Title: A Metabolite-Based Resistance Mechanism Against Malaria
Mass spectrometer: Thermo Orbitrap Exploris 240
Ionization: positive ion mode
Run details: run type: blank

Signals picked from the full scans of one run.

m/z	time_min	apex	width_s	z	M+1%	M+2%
345.2306	10.57	1.2e4	98	-	-	-
425.2865	10.57	1.1e4	31	-	-	-
455.8224	10.57	1.1e4	25	-	-	-
760.2183	10.60	1.3e4	124	-	-	-
658.5083	10.60	1.3e4	64	-	-	-
502.3471	10.60	1.0e4	17	-	-	-
363.3097	10.61	1.2e4	119	-	-	-
433.2827	10.63	1.0e4	6	-	-	-
255.1004	10.64	6.2e4	9	-	-	-
257.2219	10.64	1.5e4	264	-	-	-
330.2268	10.64	1.1e4	35	-	-	-
497.4232	10.64	1.0e4	29	-	-	-
685.2021	10.67	1.5e4	247	-	-	-
313.8370	10.67	1.2e4	25	-	-	-
227.1273	10.67	1.1e4	27	-	-	-
200.1641	10.67	1.1e4	49	-	-	-
178.0351	10.67	9.7e3	36	-	-	-
163.1226	10.70	1.5e4	60	-	-	-
176.9519	10.70	1.1e4	6	-	-	-
73.0839	10.70	1.1e4	13	-	-	-
304.8952	10.70	1.1e4	10	-	-	-
524.3601	10.70	1.1e4	7	-	-	-
308.2789	10.70	1.0e4	80	-	-	-
466.4092	10.72	1.1e4	13	-	-	-
168.1572	10.72	1.0e4	17	-	-	-
230.1746	10.72	1.0e4	15	-	-	-
608.3838	10.72	1.0e4	22	-	-	-
312.2374	10.72	1.0e4	23	-	-	-
161.1645	10.73	1.5e4	89	-	-	-
259.9267	10.73	1.4e4	47	-	-	-
144.1016	10.73	1.1e4	18	-	-	-
96.9215	10.75	1.2e4	15	-	-	-
185.1281	10.78	1.5e4	252	-	-	-
277.9734	10.78	1.2e4	35	-	-	-
195.1851	10.78	1.2e4	67	-	-	-
137.1070	10.78	1.1e4	26	-	-	-
76.0940	10.80	1.4e4	131	-	-	-
305.9117	10.80	1.1e4	17	-	-	-
247.1082	10.80	9.7e3	25	-	-	-
164.9201	10.81	1.7e4	53	-	-	-
294.1905	10.81	1.1e4	10	-	-	-
223.1536	10.83	1.3e4	105	-	-	-
185.9774	10.83	1.3e4	67	-	-	-
332.3174	10.83	1.2e4	115	-	-	-
176.9521	10.84	1.1e4	10	-	-	-
571.4596	10.84	1.0e4	46	-	-	-
286.2371	10.84	9.8e3	9	-	-	-
365.3446	10.84	9.7e3	14	-	-	-
310.2299	10.84	9.6e3	18	-	-	-
346.0087	10.86	3.4e4	11	-	-	-
236.9470	10.86	2.0e4	44	-	-	-
142.9382	10.86	1.9e4	35	-	-	-
84.0635	10.86	1.2e4	31	-	-	-
497.4231	10.86	1.0e4	11	-	-	-
180.8940	10.86	9.6e3	13	-	-	-
129.1383	10.87	1.1e4	45	-	-	-
177.1130	10.89	9.9e3	6	-	-	-
96.0805	10.90	1.0e4	34	-	-	-
172.1692	10.90	1.0e4	25	-	-	-
332.2061	10.92	1.1e4	41	-	-	-
354.2479	10.92	1.1e4	28	-	-	-
172.1060	10.94	1.3e4	24	-	-	-
258.9289	10.95	1.5e4	73	-	-	-
169.0968	10.95	1.4e4	46	-	-	-
137.0455	10.95	1.2e4	57	-	-	-
214.1797	10.95	1.1e4	16	-	-	-
392.2633	10.97	1.1e4	5	-	-	-
181.1695	10.97	1.1e4	66	-	-	-
135.0664	10.98	3.8e4	6	-	-	-
197.0407	10.98	3.1e4	7	-	-	-
152.0736	10.98	2.2e4	6	-	-	-
250.0230	10.98	1.4e4	6	-	-	-
259.0110	10.98	1.2e4	6	-	-	-
219.0227	10.98	1.2e4	5	-	-	-
255.0019	10.98	9.8e3	5	-	-	-
238.9424	10.98	9.6e3	7	-	-	-
251.0209	11.00	2.7e4	7	-	-	-
273.0028	11.00	2.0e4	9	-	-	-
232.0503	11.00	1.8e4	6	-	-	-
148.0601	11.00	1.7e4	5	-	-	-
299.9634	11.00	1.4e4	12	-	-	-
298.9656	11.00	1.2e4	5	-	-	-
284.9103	11.01	9.7e3	14	-	-	-
290.1957	11.03	1.1e4	103	-	-	-
230.1746	11.03	1.1e4	8	-	-	-
253.1641	11.03	1.0e4	22	-	-	-
480.3339	11.03	1.0e4	8	-	-	-
352.2323	11.04	1.4e4	125	-	-	-
305.1566	11.04	1.0e4	16	-	-	-
218.9742	11.07	1.7e4	43	-	-	-
226.9510	11.07	1.3e4	59	-	-	-
192.1589	11.07	1.1e4	10	-	-	-
392.3727	11.09	1.6e4	178	-	-	-
178.0351	11.09	1.1e4	18	-	-	-
318.2268	11.10	1.2e4	49	-	-	-
153.0907	11.10	9.6e3	12	-	-	-
384.3100	11.12	1.1e4	54	-	-	-
184.1441	11.12	9.7e3	50	-	-	-
237.9448	11.14	2.8e4	63	-	-	-
318.1904	11.14	1.3e4	27	-	-	-
